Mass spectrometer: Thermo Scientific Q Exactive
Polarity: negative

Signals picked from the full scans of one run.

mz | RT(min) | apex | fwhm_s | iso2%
172.106 | 1.26 | 8.7e4 | 9 | -
216.088 | 1.26 | 8.4e4 | 8 | -
293.160 | 1.26 | 7.4e4 | 6 | -
191.092 | 1.27 | 2.4e5 | 9 | -
406.167 | 1.27 | 2.4e5 | 8 | -
236.971 | 1.27 | 2.0e5 | 14 | -
454.188 | 1.27 | 1.5e5 | 8 | -
231.124 | 1.27 | 1.4e5 | 9 | -
407.228 | 1.27 | 1.2e5 | 6 | -
136.991 | 1.27 | 9.8e4 | 10 | -
167.020 | 1.27 | 9.0e4 | 15 | -
484.213 | 1.27 | 8.4e4 | 3 | -
175.097 | 1.27 | 8.0e4 | 6 | -
181.087 | 1.27 | 7.7e4 | 8 | -
99.009 | 1.28 | 2.8e5 | 12 | -
412.192 | 1.28 | 1.9e5 | 7 | -
149.945 | 1.28 | 1.7e5 | 6 | -
127.997 | 1.28 | 1.7e5 | 14 | -
114.936 | 1.28 | 1.6e5 | 4 | -
117.929 | 1.28 | 1.5e5 | 19 | -
143.035 | 1.28 | 1.4e5 | 9 | -
227.092 | 1.28 | 1.0e5 | 10 | -
139.076 | 1.28 | 7.9e4 | 12 | -
331.140 | 1.28 | 7.8e4 | 6 | -
160.070 | 1.28 | 7.6e4 | 6 | -
180.923 | 1.29 | 3.3e5 | 6 | -
219.087 | 1.29 | 3.0e5 | 9 | -
456.182 | 1.29 | 2.4e5 | 6 | -
202.029 | 1.29 | 1.8e5 | 14 | -
130.051 | 1.29 | 1.7e5 | 10 | -
94.972 | 1.29 | 1.5e5 | 13 | -
90.028 | 1.29 | 1.3e5 | 11 | -
153.017 | 1.29 | 1.3e5 | 9 | -
92.034 | 1.29 | 1.2e5 | 14 | -
166.014 | 1.29 | 1.1e5 | 10 | -
215.010 | 1.29 | 9.7e4 | 10 | -
142.051 | 1.29 | 8.9e4 | 12 | -
205.108 | 1.29 | 8.6e4 | 8 | -
263.113 | 1.29 | 8.4e4 | 8 | -
127.015 | 1.29 | 8.1e4 | 12 | -
243.087 | 1.29 | 7.4e4 | 4 | -
154.051 | 1.29 | 7.1e4 | 7 | -
203.030 | 1.29 | 6.0e4 | 10 | -
147.946 | 1.30 | 3.4e5 | 8 | -
133.051 | 1.30 | 2.5e5 | 8 | -
171.958 | 1.30 | 2.5e5 | 6 | -
148.906 | 1.30 | 2.3e5 | 6 | -
381.009 | 1.30 | 1.8e5 | 9 | -
220.996 | 1.30 | 1.7e5 | 12 | -
157.871 | 1.30 | 1.6e5 | 9 | -
72.993 | 1.30 | 1.6e5 | 12 | -
328.984 | 1.30 | 1.4e5 | 8 | -
387.026 | 1.30 | 1.4e5 | 8 | -
162.020 | 1.30 | 1.3e5 | 14 | -
219.124 | 1.30 | 1.2e5 | 7 | -
161.045 | 1.30 | 1.1e5 | 19 | -
103.957 | 1.30 | 1.1e5 | 6 | -
126.936 | 1.30 | 1.1e5 | 8 | -
169.050 | 1.30 | 1.1e5 | 12 | -
112.015 | 1.30 | 1.0e5 | 13 | -
163.040 | 1.30 | 1.0e5 | 12 | -
159.869 | 1.30 | 9.9e4 | 6 | -
186.077 | 1.30 | 9.9e4 | 8 | -
203.056 | 1.30 | 9.7e4 | 10 | -
108.046 | 1.30 | 8.3e4 | 14 | -
202.072 | 1.30 | 7.8e4 | 6 | -
111.009 | 1.30 | 7.7e4 | 13 | -
155.046 | 1.30 | 7.6e4 | 12 | -
280.094 | 1.30 | 7.5e4 | 12 | -
410.987 | 1.30 | 6.9e4 | 4 | -
313.946 | 1.30 | 6.6e4 | 8 | -
173.082 | 1.31 | 3.2e5 | 11 | -
178.815 | 1.31 | 2.8e5 | 5 | -
283.028 | 1.31 | 2.5e5 | 11 | -
157.872 | 1.31 | 2.4e5 | 8 | -
176.817 | 1.31 | 2.3e5 | 5 | -
246.008 | 1.31 | 2.2e5 | 8 | -
169.849 | 1.31 | 2.0e5 | 5 | -
239.032 | 1.31 | 1.6e5 | 7 | -
263.012 | 1.31 | 1.6e5 | 8 | -
149.024 | 1.31 | 1.1e5 | 16 | -
173.956 | 1.31 | 1.1e5 | 5 | -
115.921 | 1.31 | 1.1e5 | 21 | -
153.056 | 1.31 | 8.0e4 | 14 | -
163.061 | 1.31 | 7.7e4 | 5 | -
365.031 | 1.31 | 7.5e4 | 5 | -
143.991 | 1.32 | 2.5e5 | 11 | -
114.936 | 1.32 | 2.2e5 | 7 | -
189.077 | 1.32 | 2.1e5 | 9 | -
153.981 | 1.32 | 1.8e5 | 8 | -
167.851 | 1.32 | 1.4e5 | 4 | -
248.997 | 1.32 | 1.3e5 | 8 | -
146.046 | 1.32 | 1.1e5 | 8 | -
76.012 | 1.32 | 9.0e4 | 13 | -
180.813 | 1.32 | 7.2e4 | 3 | -
215.002 | 1.32 | 6.7e4 | 6 | -
140.919 | 1.32 | 6.5e4 | 6 | -
186.085 | 1.32 | 6.3e4 | 7 | -
107.050 | 1.32 | 5.9e4 | 4 | -
147.066 | 1.33 | 2.9e5 | 10 | -
